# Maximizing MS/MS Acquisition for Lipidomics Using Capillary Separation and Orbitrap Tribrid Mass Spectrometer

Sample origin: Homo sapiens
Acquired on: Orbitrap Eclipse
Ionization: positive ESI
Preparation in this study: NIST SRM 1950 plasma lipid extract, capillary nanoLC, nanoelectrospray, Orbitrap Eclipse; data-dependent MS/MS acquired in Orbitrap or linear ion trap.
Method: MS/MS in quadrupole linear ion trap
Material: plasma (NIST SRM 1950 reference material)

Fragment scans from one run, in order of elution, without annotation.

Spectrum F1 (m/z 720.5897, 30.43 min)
picco 95.1340: 2
picco 104.1390: 3
picco 146.9120: 24
picco 184.0320: 100
picco 185.0730: 19
picco 575.5520: 15
picco 597.5231: 39
picco 703.6290: 2

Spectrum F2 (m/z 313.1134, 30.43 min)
picco 54.9991: 5
picco 56.9600: 52
picco 67.0671: 6
picco 69.0691: 7
picco 71.1021: 27
picco 81.1080: 11
picco 83.0871: 10
picco 91.0530: 100
picco 97.1301: 7
picco 99.0210: 3
picco 109.1380: 10
picco 123.1480: 4
picco 149.0011: 46
picco 257.2830: 8

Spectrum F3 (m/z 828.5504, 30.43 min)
picco 86.0861: 5
picco 184.0480: 100
picco 185.1440: 18
picco 186.0791: 5
picco 623.6721: 2
picco 645.5441: 15
picco 648.7550: 3
picco 769.4910: 7

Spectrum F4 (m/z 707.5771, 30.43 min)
picco 70.9780: 8
picco 85.0700: 8
picco 85.9310: 2
picco 184.0621: 100
picco 185.0840: 12
picco 186.1340: 6
picco 219.0340: 2
picco 240.2171: 3
picco 295.0201: 3
picco 371.0670: 3
picco 428.4141: 3
picco 479.3380: 3
picco 565.5710: 4
picco 566.5961: 42

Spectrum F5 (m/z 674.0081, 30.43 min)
picco 314.3540: 33
picco 353.7310: 33
picco 381.8520: 40
picco 382.6660: 25
picco 398.0070: 22
picco 423.5130: 24
picco 423.8400: 40
picco 466.0250: 41
picco 507.9630: 67
picco 522.8290: 41
picco 523.2350: 37
picco 549.7260: 30
picco 550.1061: 100
picco 582.0320: 27

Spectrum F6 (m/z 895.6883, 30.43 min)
picco 86.0050: 14
picco 184.0970: 87
picco 185.0220: 31
picco 186.1371: 21
picco 264.2630: 9
picco 266.9770: 9
picco 268.0451: 13
picco 284.0480: 100
picco 309.9380: 9
picco 452.1781: 20
picco 612.5730: 13
picco 652.6321: 9
picco 800.5160: 17
picco 877.6250: 30

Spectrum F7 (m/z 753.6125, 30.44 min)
picco 184.0461: 100
picco 185.0350: 28
picco 186.0721: 12
picco 570.5960: 6

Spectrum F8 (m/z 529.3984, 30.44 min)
picco 86.0910: 6
picco 102.1031: 9
picco 103.1370: 2
picco 104.0770: 78
picco 184.0760: 100
picco 346.4050: 5
picco 511.4081: 21

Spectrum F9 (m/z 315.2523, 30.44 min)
picco 54.9501: 22
picco 56.9741: 49
picco 71.0441: 33
picco 91.0440: 34
picco 92.0551: 13
picco 92.9650: 12
picco 97.0850: 19
picco 111.1071: 12
picco 121.1320: 54
picco 139.0540: 100
picco 149.0051: 30
picco 185.1130: 25
picco 203.0780: 74
picco 225.9731: 20

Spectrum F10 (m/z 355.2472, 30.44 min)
picco 56.9211: 9
picco 73.0130: 71
picco 75.0190: 3
picco 91.1131: 71
picco 95.1000: 3
picco 123.1210: 3
picco 137.0051: 3
picco 147.1660: 4
picco 149.1540: 3
picco 221.1380: 3
picco 249.1880: 10
picco 266.9590: 4
picco 268.9001: 20
picco 285.0320: 100

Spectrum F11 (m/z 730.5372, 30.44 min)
picco 86.0350: 4
picco 97.0380: 2
picco 125.0580: 2
picco 184.0011: 100
picco 184.9980: 8
picco 294.2870: 4
picco 307.2901: 3
picco 339.3460: 47
picco 367.2960: 2
picco 392.3120: 13
picco 589.7690: 2

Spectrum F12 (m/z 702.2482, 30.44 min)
picco 184.0090: 100
picco 185.0641: 16
picco 223.0010: 9
picco 224.9841: 7
picco 227.0550: 9
picco 239.1260: 5
picco 240.1400: 6
picco 241.1111: 12
picco 241.9850: 5
picco 243.0470: 5
picco 297.1160: 7
picco 299.0121: 7
picco 313.2761: 5
picco 373.1380: 5

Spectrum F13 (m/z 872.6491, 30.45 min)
picco 86.0421: 13
picco 103.9960: 7
picco 147.0040: 17
picco 184.1301: 100
picco 262.9770: 5
picco 353.3461: 6
picco 426.8020: 8
picco 633.1290: 5
picco 633.4470: 15
picco 634.3680: 16
picco 667.6120: 14
picco 687.6501: 6
picco 689.5820: 90
picco 813.6560: 77

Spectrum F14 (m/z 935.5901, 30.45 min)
picco 85.9860: 3
picco 104.1151: 21
picco 146.9460: 6
picco 206.0040: 5
picco 290.0340: 3
picco 304.9950: 3
picco 305.9701: 100
picco 537.1930: 3
picco 633.4270: 4
picco 650.6120: 10
picco 654.7551: 3
picco 716.5880: 2
picco 758.7850: 14
picco 817.7790: 4

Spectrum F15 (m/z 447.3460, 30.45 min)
picco 56.9320: 27
picco 71.0621: 28
picco 72.9910: 12
picco 90.9490: 15
picco 148.9700: 100
picco 150.0500: 45
picco 167.0400: 18
picco 171.1181: 15
picco 198.9541: 10
picco 344.0731: 19
picco 359.7410: 23
picco 360.3060: 11
picco 360.8311: 15
picco 362.0290: 33

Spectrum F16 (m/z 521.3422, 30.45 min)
picco 102.1420: 11
picco 104.0920: 59
picco 149.0431: 7
picco 184.0370: 100
picco 185.1100: 23
picco 223.1350: 12
picco 225.1280: 7
picco 227.0321: 7
picco 241.1360: 8
picco 299.0100: 13
picco 300.8920: 8
picco 301.2950: 6
picco 338.1880: 7
picco 503.3911: 22

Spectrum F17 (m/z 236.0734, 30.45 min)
picco 55.0600: 47
picco 56.9580: 75
picco 58.9540: 100
picco 69.0390: 42
picco 81.0180: 62
picco 93.0491: 46
picco 95.0330: 73
picco 109.0940: 67
picco 121.1000: 64
picco 135.0461: 54
picco 148.9640: 58
picco 191.1120: 52
picco 219.1430: 51
picco 220.0780: 52

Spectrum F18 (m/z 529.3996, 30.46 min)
picco 80.9620: 2
picco 83.0700: 3
picco 86.0910: 4
picco 102.1010: 9
picco 103.0750: 4
picco 104.1040: 56
picco 184.0290: 100
picco 185.0720: 26
picco 284.9320: 3
picco 369.3351: 9
picco 384.9221: 2
picco 426.3061: 3
picco 512.4430: 16
picco 513.0720: 2

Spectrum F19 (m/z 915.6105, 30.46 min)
picco 86.0810: 13
picco 183.9661: 15
picco 242.0550: 3
picco 256.0420: 4
picco 258.1860: 4
picco 268.0911: 4
picco 283.9980: 5
picco 350.3020: 4
picco 448.2260: 19
picco 572.2750: 7
picco 631.3911: 100
picco 631.8920: 4
picco 686.6221: 52
picco 869.6460: 12

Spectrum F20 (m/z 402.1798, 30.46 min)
picco 99.0240: 100
picco 100.0951: 33
picco 128.9720: 18
picco 171.1620: 28
picco 221.0880: 31
picco 222.0220: 47
picco 224.9570: 64
picco 226.0611: 61
picco 239.0500: 46
picco 240.0350: 50
picco 295.1390: 15
picco 296.1170: 66
picco 299.9580: 27
picco 314.0320: 19

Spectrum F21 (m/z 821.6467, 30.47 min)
picco 86.0790: 10
picco 124.9440: 3
picco 184.0921: 100
picco 185.0701: 14
picco 185.9160: 3
picco 638.6110: 26
picco 762.6290: 14

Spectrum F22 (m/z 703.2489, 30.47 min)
picco 86.0410: 6
picco 151.0060: 4
picco 184.0940: 100
picco 185.0340: 25
picco 185.9940: 8
picco 223.1270: 4
picco 225.0060: 5
picco 227.0210: 12
picco 227.9850: 4
picco 228.9050: 5
picco 241.0660: 7
picco 242.2210: 6
picco 243.0460: 5
picco 299.9880: 4

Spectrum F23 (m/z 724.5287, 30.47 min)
picco 70.9831: 15
picco 90.9931: 14
picco 102.0840: 21
picco 117.1330: 12
picco 133.0300: 29
picco 135.0090: 15
picco 147.0350: 16
picco 279.1880: 17
picco 361.2981: 100
picco 364.3000: 39
picco 541.4770: 26
picco 600.5230: 13
picco 600.9641: 12
picco 718.7690: 14

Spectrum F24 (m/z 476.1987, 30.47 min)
picco 142.1091: 100
picco 149.0710: 29
picco 202.0590: 24
picco 222.1691: 25
picco 225.2240: 24
picco 226.1030: 25
picco 226.9720: 40
picco 240.0280: 46
picco 241.0170: 43
picco 296.0191: 60
picco 299.8611: 32
picco 302.0960: 52
picco 372.1690: 71
picco 412.3580: 24

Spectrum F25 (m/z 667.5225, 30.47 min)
picco 70.9560: 16
picco 149.0400: 11
picco 167.0750: 8
picco 221.0881: 19
picco 222.1620: 9
picco 223.0491: 9
picco 224.8721: 15
picco 226.0311: 11
picco 239.0390: 16
picco 401.1260: 12
picco 555.4561: 96
picco 611.4771: 100
picco 612.0870: 8
picco 667.5211: 45

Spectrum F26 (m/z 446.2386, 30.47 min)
picco 72.9910: 22
picco 90.9910: 15
picco 99.0640: 100
picco 148.9770: 15
picco 149.9800: 10
picco 167.0810: 12
picco 168.0461: 10
picco 185.0200: 9
picco 203.1400: 22
picco 204.0430: 26
picco 205.0930: 12
picco 341.8850: 14
picco 359.0340: 22
picco 360.0950: 81

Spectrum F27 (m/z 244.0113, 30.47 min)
picco 54.9701: 100
picco 56.9800: 4
picco 72.9970: 44
picco 102.9740: 3
picco 111.8880: 6
picco 114.0260: 5
picco 141.0700: 6
picco 158.0740: 4
picco 160.0080: 26
picco 163.0640: 5
picco 186.1110: 3
picco 188.0350: 5
picco 216.0560: 16
picco 226.9790: 3

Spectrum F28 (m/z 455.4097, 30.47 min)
picco 56.9460: 15
picco 70.9770: 34
picco 80.9520: 7
picco 134.9150: 7
picco 149.0620: 30
picco 167.0320: 13
picco 231.1411: 100
picco 313.3121: 8
picco 355.7510: 9
picco 357.8240: 8
picco 371.9420: 7
picco 385.4521: 7
picco 397.6600: 10
picco 437.3191: 17

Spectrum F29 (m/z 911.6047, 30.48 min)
picco 86.1191: 41
picco 104.1340: 26
picco 184.1001: 100
picco 260.9920: 9
picco 264.2170: 8
picco 267.0130: 10
picco 281.9450: 12
picco 284.0240: 50
picco 485.2301: 11
picco 646.6970: 39
picco 668.6040: 15
picco 816.3530: 12
picco 875.6421: 18
picco 893.5980: 52

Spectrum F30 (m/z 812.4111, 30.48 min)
picco 87.0101: 16
picco 95.8640: 2
picco 183.0500: 11
picco 183.7760: 100
picco 264.2830: 9
picco 612.7020: 6
picco 795.7601: 4

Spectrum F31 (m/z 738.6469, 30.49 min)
picco 86.0420: 3
picco 183.9800: 41
picco 186.1521: 6
picco 264.2720: 100
picco 264.9041: 2
picco 265.2701: 61
picco 390.2130: 2
picco 613.6741: 48
picco 614.1010: 3

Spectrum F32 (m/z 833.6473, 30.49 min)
picco 86.0760: 10
picco 125.0460: 4
picco 146.9001: 6
picco 184.0780: 100
picco 185.0840: 18
picco 355.0210: 2
picco 362.1340: 4
picco 518.4911: 2
picco 613.6060: 6
picco 628.4250: 3
picco 649.4720: 6
picco 650.5081: 47
picco 650.9650: 4
picco 774.6740: 21

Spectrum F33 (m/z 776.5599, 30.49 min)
picco 146.9780: 9
picco 184.0650: 26
picco 185.1010: 4
picco 612.6260: 4
picco 652.7110: 100

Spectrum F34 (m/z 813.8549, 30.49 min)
picco 86.8920: 15
picco 105.8850: 3
picco 106.8740: 5
picco 126.9110: 5
picco 128.0100: 6
picco 183.1470: 21
picco 183.7960: 100
picco 264.3260: 13
picco 612.6300: 9

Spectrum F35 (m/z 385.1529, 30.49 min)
picco 72.9550: 21
picco 90.9630: 20
picco 148.9590: 34
picco 221.0220: 27
picco 222.0980: 15
picco 223.0930: 34
picco 225.1660: 63
picco 226.0761: 26
picco 226.9921: 100
picco 241.1890: 37
picco 246.0041: 15
picco 296.9880: 18
picco 298.0601: 19
picco 301.0280: 19

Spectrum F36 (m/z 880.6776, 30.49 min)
picco 86.0811: 7
picco 104.0700: 2
picco 184.0800: 100
picco 185.0971: 12
picco 390.4290: 2
picco 538.2770: 7
picco 597.5200: 6
picco 612.6481: 8
picco 746.5830: 3
picco 758.6150: 2
picco 776.6370: 9
picco 804.5571: 2
picco 822.7310: 6

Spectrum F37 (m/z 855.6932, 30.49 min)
picco 86.0620: 5
picco 184.1071: 100
picco 185.0750: 28
picco 186.1141: 14

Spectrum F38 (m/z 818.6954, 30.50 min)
picco 86.0971: 5
picco 184.0930: 100
picco 185.0710: 28
picco 186.0500: 22
picco 187.0390: 4

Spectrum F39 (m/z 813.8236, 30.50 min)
picco 87.8970: 92
picco 95.8800: 22
picco 99.0730: 29
picco 101.0750: 7
picco 104.8640: 23
picco 105.8870: 33
picco 106.9790: 36
picco 115.8900: 4
picco 120.1270: 4
picco 128.0000: 50
picco 264.3020: 100
picco 612.6730: 61
picco 630.6530: 10
picco 736.6230: 9

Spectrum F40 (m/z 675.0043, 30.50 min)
picco 355.9730: 12
picco 383.7780: 49
picco 399.0550: 9
picco 399.7760: 14
picco 425.7230: 18
picco 426.1270: 25
picco 440.8730: 14
picco 467.7381: 29
picco 468.1360: 19
picco 509.9380: 52
picco 524.9110: 20
picco 525.2531: 18
picco 551.9880: 100
picco 616.8780: 11

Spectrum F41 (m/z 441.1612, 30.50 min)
picco 54.9191: 3
picco 57.0030: 4
picco 99.0731: 100
picco 127.1130: 4
picco 153.1221: 5
picco 159.0871: 14
picco 181.0761: 9
picco 217.1190: 3
picco 265.2891: 5
picco 328.8800: 3
picco 352.1870: 34
picco 357.0041: 3
picco 381.3021: 9
picco 385.1550: 9

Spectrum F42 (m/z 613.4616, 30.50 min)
picco 83.1141: 6
picco 264.3120: 26
picco 265.2981: 20
picco 313.3110: 38
picco 314.3351: 34
picco 339.3580: 31
picco 340.3440: 41
picco 389.2791: 12
picco 445.3470: 86
picco 500.3481: 25
picco 501.4080: 100
picco 539.3771: 13
picco 557.4680: 97
picco 578.5640: 71

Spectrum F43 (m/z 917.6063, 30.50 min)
picco 104.0740: 13
picco 184.0300: 14
picco 256.1410: 4
picco 260.1340: 4
picco 352.2550: 4
picco 449.2560: 7
picco 450.2560: 17
picco 573.3510: 6
picco 574.3190: 20
picco 632.4700: 32
picco 633.4220: 100
picco 688.5220: 26
picco 812.5560: 4
picco 871.6091: 17

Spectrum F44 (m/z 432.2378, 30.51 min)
picco 68.9820: 4
picco 73.0150: 3
picco 107.0320: 4
picco 111.0600: 3
picco 119.1220: 100
picco 129.0190: 4
picco 135.0461: 35
picco 146.9491: 4
picco 166.0261: 4
picco 167.0340: 6
picco 167.9770: 3
picco 281.1271: 3
picco 360.9170: 3
picco 361.8650: 5

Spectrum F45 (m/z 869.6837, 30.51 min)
picco 86.0861: 12
picco 124.9650: 2
picco 184.0730: 100
picco 185.1270: 16
picco 186.0810: 4
picco 257.9550: 5
picco 448.3190: 10
picco 476.3210: 2
picco 518.2441: 3
picco 631.4120: 36
picco 686.5831: 46
picco 687.2290: 3
picco 810.4860: 3

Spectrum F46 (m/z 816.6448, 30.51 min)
picco 185.0490: 100
picco 185.9440: 74
picco 187.0181: 9

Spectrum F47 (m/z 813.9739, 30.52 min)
picco 95.8750: 3
picco 97.9550: 6
picco 99.9400: 10
picco 105.8990: 3
picco 127.8610: 8
picco 183.2160: 22
picco 183.8630: 100
picco 264.3010: 11
picco 612.6460: 8
picco 795.7220: 4

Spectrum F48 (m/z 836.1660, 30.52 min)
picco 86.0940: 10
picco 146.8790: 7
picco 184.0970: 49
picco 613.6950: 4
picco 652.6790: 17
picco 653.6670: 100
picco 776.5721: 8
picco 777.6080: 50

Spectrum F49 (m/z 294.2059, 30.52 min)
picco 56.9881: 24
picco 58.9530: 6
picco 101.0811: 13
picco 102.1170: 6
picco 123.1420: 8
picco 156.9780: 12
picco 161.0210: 47
picco 164.9010: 12
picco 175.1450: 7
picco 192.1320: 6
picco 203.0950: 46
picco 220.8180: 11
picco 221.1620: 100
picco 238.1580: 9

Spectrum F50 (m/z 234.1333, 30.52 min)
picco 54.9940: 14
picco 57.0220: 10
picco 70.9641: 7
picco 82.9580: 14
picco 89.0300: 13
picco 101.1240: 9
picco 111.0620: 49
picco 129.0201: 10
picco 147.0370: 9
picco 155.0690: 61
picco 173.0101: 100
picco 199.1590: 15
picco 216.7580: 20
picco 217.1340: 74

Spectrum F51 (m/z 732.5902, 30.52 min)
picco 71.0980: 5
picco 84.9871: 3
picco 184.0830: 100
picco 185.0871: 19
picco 592.5651: 18

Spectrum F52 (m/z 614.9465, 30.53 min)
picco 264.3300: 17
picco 265.2590: 15
picco 354.7770: 46
picco 382.6740: 100
picco 397.6910: 22
picco 398.2260: 10
picco 424.8170: 65
picco 439.7260: 24
picco 466.8231: 38
picco 481.9270: 26
picco 508.7880: 24
picco 509.1140: 18
picco 523.7870: 23
picco 551.0230: 15

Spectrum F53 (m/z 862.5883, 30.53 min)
picco 125.0261: 3
picco 184.0130: 100
picco 184.9231: 7
picco 226.9650: 2
picco 227.9720: 3
picco 264.2211: 11
picco 282.2981: 2
picco 286.0510: 3
picco 382.1290: 3
picco 503.3260: 2
picco 520.4741: 3
picco 679.5770: 8
picco 679.9271: 3
picco 803.6260: 8

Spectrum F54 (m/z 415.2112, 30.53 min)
picco 71.0770: 5
picco 72.9800: 9
picco 85.0260: 4
picco 90.9521: 5
picco 110.9680: 4
picco 119.1121: 100
picco 120.1220: 60
picco 123.1531: 5
picco 128.9780: 10
picco 135.0680: 4
picco 151.0390: 5
picco 202.0651: 4
picco 344.9410: 4
picco 346.0660: 14

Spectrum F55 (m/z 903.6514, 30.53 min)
picco 86.0720: 6
picco 104.0881: 3
picco 125.1051: 3
picco 183.9950: 100
picco 184.9280: 11
picco 281.9260: 2
picco 652.6080: 38
picco 776.6710: 29
picco 835.6760: 13

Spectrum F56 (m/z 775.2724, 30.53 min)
picco 86.1090: 7
picco 146.9860: 6
picco 184.0461: 100
picco 185.0121: 11
picco 186.1440: 2
picco 314.2610: 19
picco 315.3101: 29
picco 315.7750: 2
picco 425.7840: 2
picco 467.8640: 4
picco 510.0190: 3
picco 570.5621: 5
picco 592.5671: 12
picco 716.5650: 8

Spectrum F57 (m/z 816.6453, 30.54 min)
picco 86.1021: 5
picco 124.9311: 3
picco 184.1261: 100
picco 185.0240: 29
picco 186.0450: 17
picco 187.0700: 4

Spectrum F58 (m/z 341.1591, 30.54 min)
picco 56.9951: 17
picco 66.9350: 5
picco 69.0411: 8
picco 71.0310: 7
picco 72.9280: 83
picco 74.8900: 4
picco 81.0660: 10
picco 83.0520: 12
picco 91.0520: 79
picco 96.9401: 7
picco 99.0500: 100
picco 109.0610: 7
picco 323.3130: 5
picco 324.9601: 36

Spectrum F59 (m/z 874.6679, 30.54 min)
picco 86.0500: 13
picco 104.0200: 4
picco 125.1290: 3
picco 184.0530: 100
picco 185.0970: 17
picco 314.3410: 6
picco 670.6201: 4
picco 691.9310: 2
picco 692.5240: 32
picco 693.0861: 3
picco 798.4440: 3
picco 816.6390: 21

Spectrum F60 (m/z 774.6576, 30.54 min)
picco 146.9621: 8
picco 184.0970: 19
picco 185.0450: 3
picco 612.7380: 4
picco 652.6640: 100

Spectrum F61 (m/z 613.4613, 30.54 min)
picco 69.0470: 5
picco 390.0580: 7
picco 391.1770: 11
picco 445.2650: 12
picco 446.2730: 41
picco 447.2921: 61
picco 501.2780: 8
picco 501.7480: 5
picco 502.3510: 66
picco 503.3600: 100
picco 541.5161: 15
picco 558.4440: 31
picco 559.4421: 98
picco 580.6331: 6

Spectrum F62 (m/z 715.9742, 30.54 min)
picco 384.7600: 72
picco 399.8460: 26
picco 425.6880: 23
picco 426.7590: 100
picco 441.7791: 29
picco 468.9341: 65
picco 483.9540: 40
picco 511.0070: 99
picco 514.9540: 25
picco 542.8530: 24
picco 564.8060: 22
picco 578.9650: 70
picco 591.9950: 31
picco 606.0430: 32

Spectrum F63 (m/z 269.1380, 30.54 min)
picco 54.9910: 54
picco 56.9710: 57
picco 71.0161: 38
picco 83.1130: 7
picco 85.0720: 8
picco 87.9580: 7
picco 89.1051: 8
picco 95.0300: 12
picco 99.0180: 100
picco 100.0810: 42
picco 125.1420: 10
picco 158.0330: 40
picco 210.1010: 18
picco 227.9840: 17

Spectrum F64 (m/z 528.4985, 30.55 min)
picco 85.0630: 14
picco 86.1111: 3
picco 89.0251: 3
picco 102.1070: 100
picco 184.0331: 22
picco 283.2130: 3
picco 510.4301: 4

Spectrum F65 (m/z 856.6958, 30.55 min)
picco 86.0990: 5
picco 183.9971: 100
picco 184.9850: 13
picco 186.0950: 8
picco 187.1350: 2
picco 673.5570: 15
picco 797.6880: 3
picco 856.7070: 3

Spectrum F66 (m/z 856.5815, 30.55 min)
picco 86.0520: 13
picco 183.9870: 100
picco 185.0621: 14
picco 186.0611: 12
picco 311.1840: 5
picco 314.1541: 4
picco 386.1360: 5
picco 416.1800: 4
picco 502.1910: 6
picco 597.6421: 3
picco 674.5350: 14
picco 754.5801: 10
picco 798.5790: 13
picco 817.3600: 5

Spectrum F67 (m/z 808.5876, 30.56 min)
picco 184.0871: 100
picco 185.0320: 14
picco 264.2270: 3
picco 626.6301: 14
picco 750.6541: 9

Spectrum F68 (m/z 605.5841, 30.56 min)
picco 66.9781: 5
picco 71.0740: 6
picco 81.0861: 9
picco 83.0520: 7
picco 97.0751: 7
picco 109.1410: 5
picco 121.1130: 6
picco 123.1290: 5
picco 264.2711: 5
picco 265.2800: 8
picco 272.2630: 5
picco 299.3250: 96
picco 346.3590: 100
picco 570.5850: 82

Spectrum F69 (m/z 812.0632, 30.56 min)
picco 183.9310: 100
picco 264.2250: 3
picco 795.7120: 2

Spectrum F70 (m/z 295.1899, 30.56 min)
picco 56.9641: 12
picco 73.0201: 21
picco 83.0570: 2
picco 90.9781: 23
picco 105.0860: 2
picco 123.0810: 2
picco 137.1310: 3
picco 221.0740: 4
picco 224.9590: 100
picco 227.0070: 15
picco 249.1801: 3
picco 277.1770: 3

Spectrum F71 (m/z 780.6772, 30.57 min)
picco 86.0800: 10
picco 147.0370: 16
picco 184.0780: 100
picco 361.2801: 4
picco 575.5250: 9
picco 597.5510: 37
picco 721.5230: 17

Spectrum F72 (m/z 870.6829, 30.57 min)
picco 86.1220: 18
picco 104.0770: 5
picco 124.9380: 3
picco 184.1060: 100
picco 185.1240: 20
picco 186.0480: 12
picco 258.9630: 4
picco 449.3870: 6
picco 465.2751: 3
picco 573.3441: 13
picco 631.2841: 7
picco 632.4141: 25
picco 687.6281: 28
picco 811.6570: 8

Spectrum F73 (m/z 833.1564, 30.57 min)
picco 86.0141: 19
picco 146.8941: 15
picco 184.0500: 100
picco 221.1380: 10
picco 239.0891: 21
picco 298.8940: 13
picco 299.2250: 8
picco 299.9371: 13
picco 354.9500: 51
picco 356.0550: 29
picco 359.9030: 10
picco 650.4941: 52
picco 650.9010: 19
picco 774.5551: 31

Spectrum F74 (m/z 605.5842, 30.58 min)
picco 68.9960: 5
picco 81.0550: 8
picco 83.1161: 5
picco 84.1140: 4
picco 85.0760: 5
picco 95.0670: 11
picco 299.3310: 64
picco 300.2270: 50
picco 346.4060: 47
picco 347.3661: 74
picco 550.4750: 5
picco 570.7120: 3
picco 571.5861: 100
picco 572.2820: 4

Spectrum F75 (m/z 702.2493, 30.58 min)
picco 148.9790: 18
picco 167.0471: 21
picco 184.0331: 100
picco 221.0140: 19
picco 223.0441: 28
picco 225.0230: 34
picco 227.1000: 29
picco 239.0870: 28
picco 241.1151: 40
picco 296.9720: 20
picco 299.1900: 25
picco 300.1051: 17
picco 300.9900: 30
picco 371.1320: 18

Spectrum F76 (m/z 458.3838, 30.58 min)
picco 56.9300: 9
picco 71.0601: 9
picco 88.1151: 12
picco 109.0011: 21
picco 127.1640: 100
picco 153.0620: 13
picco 181.0720: 32
picco 185.2091: 12
picco 198.8910: 10
picco 199.1920: 16
picco 203.1530: 33
picco 308.2220: 39
picco 315.0880: 10
picco 402.2001: 9

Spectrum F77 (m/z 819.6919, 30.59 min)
picco 125.0900: 3
picco 184.0260: 100
picco 185.0910: 18
picco 186.0591: 5
picco 638.6210: 30
picco 762.6150: 19

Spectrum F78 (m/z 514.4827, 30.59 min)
picco 88.1191: 100
picco 100.0451: 10
picco 119.0311: 17
picco 128.9760: 5
picco 356.0540: 6
picco 356.7830: 40
picco 370.8631: 6
picco 384.6690: 34
picco 402.1690: 4
picco 426.7751: 14
picco 441.4250: 7
picco 443.0760: 5
picco 458.3121: 18
picco 459.0041: 6

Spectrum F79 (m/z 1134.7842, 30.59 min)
picco 208.9880: 10
picco 250.0870: 9
picco 262.0191: 22
picco 264.1480: 100
picco 280.2860: 16
picco 485.4080: 10
picco 486.0610: 11
picco 571.5090: 10
picco 630.6780: 52
picco 631.2080: 16
picco 752.5970: 14
picco 865.6421: 13
picco 1015.5730: 8
picco 1045.7020: 11

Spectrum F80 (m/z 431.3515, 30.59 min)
picco 57.0450: 20
picco 72.9820: 22
picco 85.0221: 19
picco 109.1330: 21
picco 151.0520: 15
picco 164.9670: 22
picco 166.9680: 100
picco 192.9620: 17
picco 207.1280: 18
picco 217.1740: 15
picco 221.1900: 13
picco 358.9480: 17
picco 360.1060: 15
picco 360.9740: 52

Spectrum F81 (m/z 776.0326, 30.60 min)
picco 184.0260: 100
picco 185.0680: 8
picco 315.2380: 9
picco 316.2700: 14
picco 384.7550: 11
picco 426.8361: 12
picco 483.8831: 10
picco 510.9460: 23
picco 514.8340: 8
picco 542.8680: 11
picco 578.9340: 10
picco 606.0090: 10
picco 652.7200: 15
picco 716.0450: 11

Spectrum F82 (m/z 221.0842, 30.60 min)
picco 56.9660: 5
picco 68.9800: 4
picco 73.0211: 15
picco 74.9810: 6
picco 91.0471: 14
picco 93.0130: 7
picco 95.1070: 4
picco 106.9761: 3
picco 109.0740: 5
picco 120.9901: 6
picco 135.0380: 3
picco 148.9960: 100
picco 176.9810: 6
picco 209.1320: 4

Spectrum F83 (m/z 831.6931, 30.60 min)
picco 86.0540: 11
picco 124.9700: 3
picco 147.0260: 11
picco 184.0831: 100
picco 185.1001: 3
picco 341.3781: 3
picco 627.5320: 6
picco 649.5950: 59
picco 773.5991: 17

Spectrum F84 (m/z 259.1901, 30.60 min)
picco 54.9230: 48
picco 56.9350: 69
picco 83.0330: 47
picco 95.0020: 61
picco 101.0800: 61
picco 111.1290: 100
picco 123.0660: 83
picco 129.0450: 65
picco 148.9860: 48
picco 159.1711: 40
picco 175.0130: 63
picco 189.2080: 37
picco 217.0681: 51
picco 241.1010: 61

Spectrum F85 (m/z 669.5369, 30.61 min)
picco 501.3550: 15
picco 557.4830: 100
picco 613.5640: 57

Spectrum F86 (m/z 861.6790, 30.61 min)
picco 147.0531: 6
picco 184.1180: 8
picco 638.7130: 4
picco 678.6960: 100
picco 802.6301: 67

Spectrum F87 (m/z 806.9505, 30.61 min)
picco 86.1050: 8
picco 124.8841: 3
picco 146.9300: 4
picco 184.0361: 100
picco 185.0441: 13
picco 624.5731: 20
picco 748.6150: 9

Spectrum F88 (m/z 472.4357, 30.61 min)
picco 70.9800: 26
picco 88.1151: 27
picco 98.0911: 18
picco 102.1260: 68
picco 123.0980: 23
picco 127.0490: 22
picco 199.1870: 20
picco 231.0330: 100
picco 291.2080: 20
picco 334.6750: 18
picco 356.6970: 40
picco 372.9371: 22
picco 401.4850: 23
picco 436.2300: 29

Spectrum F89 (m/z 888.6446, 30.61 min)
picco 85.9860: 21
picco 146.9471: 21
picco 184.0851: 100
picco 267.7410: 7
picco 268.0710: 10
picco 284.0890: 53
picco 285.1890: 8
picco 341.3831: 7
picco 587.7631: 8
picco 628.5651: 8
picco 683.5511: 7
picco 705.3590: 13
picco 705.7350: 47
picco 829.6790: 18

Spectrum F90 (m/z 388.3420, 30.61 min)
picco 56.9511: 11
picco 71.0350: 15
picco 72.9990: 9
picco 101.0070: 17
picco 111.0321: 54
picco 128.9790: 100
picco 147.0051: 44
picco 226.0510: 5
picco 226.8500: 4
picco 227.9311: 5
picco 241.1100: 6
picco 285.0990: 11
picco 298.9821: 5
picco 355.0190: 14

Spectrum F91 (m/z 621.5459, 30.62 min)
picco 66.9821: 6
picco 68.9710: 7
picco 83.0330: 9
picco 95.0720: 11
picco 97.0320: 15
picco 149.1450: 6
picco 163.0891: 9
picco 247.1990: 18
picco 265.2321: 22
picco 339.3940: 100
picco 341.3851: 7
picco 470.7361: 7
picco 497.9970: 6
picco 603.6351: 49
